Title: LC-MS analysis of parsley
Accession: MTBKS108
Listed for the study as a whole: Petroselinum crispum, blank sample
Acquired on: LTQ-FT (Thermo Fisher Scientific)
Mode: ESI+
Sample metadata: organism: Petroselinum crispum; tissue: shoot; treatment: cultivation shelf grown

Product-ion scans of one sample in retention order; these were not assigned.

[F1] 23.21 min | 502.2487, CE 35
485.1606	14
483.9754	17
472.1208	14
456.3078	21
438.1352	14
402.7071	17
398.1007	29
395.2957	9
388.8206	25
375.9398	41
375.1634	61
371.2603	14
359.0663	6
356.1788	15
340.1531	6
331.7364	51
322.2968	11
299.8867	7
272.3216	11
256.3015	12
209.0175	100
163.1583	39

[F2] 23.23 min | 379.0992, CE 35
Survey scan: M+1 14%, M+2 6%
362.0175	17
361.1655	68
359.9334	40
343.2148	22
334.3941	25
333.2701	34
332.2590	31
325.0403	25
323.0772	16
319.0451	24
313.1863	34
307.0951	24
302.1336	22
289.1316	23
287.0771	16
279.8207	24
276.2819	26
271.9863	22
260.9834	50
247.0496	100
180.8721	23
136.9164	24

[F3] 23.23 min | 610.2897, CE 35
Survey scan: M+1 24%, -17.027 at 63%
594.4012	42
592.7592	77
564.8931	52
550.2598	89
491.2731	54
478.0953	85
462.5143	69
447.2595	31
433.3496	35
424.2852	100
422.9700	45
379.0633	82
363.0641	61
355.1205	58
321.1451	81
289.8898	58
249.3005	16
221.0358	22

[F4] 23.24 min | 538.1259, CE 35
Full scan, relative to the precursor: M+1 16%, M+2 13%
520.2531	10
409.0809	72
367.9363	2
334.0101	100
317.0738	6
306.1346	12
231.0251	7

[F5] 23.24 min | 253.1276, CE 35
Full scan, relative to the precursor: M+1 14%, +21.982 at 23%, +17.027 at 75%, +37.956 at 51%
238.1906	4
235.0917	73
230.1387	6
225.0865	28
217.0309	10
212.1091	13
211.1903	14
209.2581	10
207.0412	18
199.0905	8
197.0951	13
195.0794	4
193.0430	11
177.1189	5
175.0051	9
170.8561	4
163.1783	20
159.1693	7
151.1046	24
127.0418	4
108.9898	6
90.9761	100

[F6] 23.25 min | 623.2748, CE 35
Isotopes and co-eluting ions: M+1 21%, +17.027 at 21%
594.8543	51
593.1866	58
532.0429	78
521.2863	24
517.2084	24
515.1315	20
505.2812	58
490.3466	98
461.4591	46
443.2397	17
429.0030	40
420.3401	30
415.2308	27
395.0031	35
375.0963	20
369.8617	100
361.1738	67
319.1849	27
311.1424	22
235.0688	22

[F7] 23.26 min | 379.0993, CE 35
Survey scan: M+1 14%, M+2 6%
369.3677	30
361.1363	100
348.3249	12
343.1142	31
335.0273	12
332.0307	7
312.0641	32
302.1212	10
297.3076	10
277.0935	7
276.1117	29
271.8840	14
265.2743	22
261.0692	15
257.0996	10
247.1365	40
242.8915	12
215.1400	27
209.2001	8
198.9604	21
181.8026	15
180.8664	36

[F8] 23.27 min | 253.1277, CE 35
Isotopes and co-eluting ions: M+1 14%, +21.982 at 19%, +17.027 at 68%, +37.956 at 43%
235.0778	60
225.1284	27
217.0491	13
212.1879	6
211.2388	7
207.1383	21
198.9126	4
197.0180	20
195.0488	3
179.9943	3
179.0650	6
176.9849	3
175.0660	5
168.9111	6
162.9758	35
161.0630	5
151.0203	19
145.0542	16
137.0309	4
127.0183	8
98.8979	3
90.8671	100

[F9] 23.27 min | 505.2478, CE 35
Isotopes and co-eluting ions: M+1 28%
495.9429	64
487.4076	23
486.8033	41
458.9637	37
439.6681	78
414.9725	35
401.4294	56
373.2102	23
369.4061	90
342.9603	34
340.3383	65
332.2663	19
328.0584	22
301.9208	32
301.2022	36
296.7690	52
282.0913	24
262.2016	34
259.2418	21
253.0574	100
226.1151	47
180.0501	33

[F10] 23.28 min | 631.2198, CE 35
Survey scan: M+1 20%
613.7635	55
612.3265	59
594.9462	31
594.1290	16
586.0256	100
498.5524	55
468.7584	26
460.4208	6
458.5156	7
452.4256	12
450.4269	7
435.5182	13
423.0845	19
401.0582	64
364.8352	12
260.0385	14
247.1272	27

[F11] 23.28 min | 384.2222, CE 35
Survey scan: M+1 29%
366.1876	9
294.2421	3
264.0889	4
132.0032	100

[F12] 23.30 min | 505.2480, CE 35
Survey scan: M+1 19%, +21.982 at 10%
487.2603	31
471.5646	4
469.4026	4
458.8858	17
448.2428	9
424.7555	23
415.0822	44
414.4700	14
400.3201	65
390.2857	9
387.3372	18
373.1159	15
343.3966	28
342.1731	15
313.0514	5
312.2596	12
309.3557	7
300.9148	15
297.2147	6
281.8102	3
252.7281	100
179.9304	19
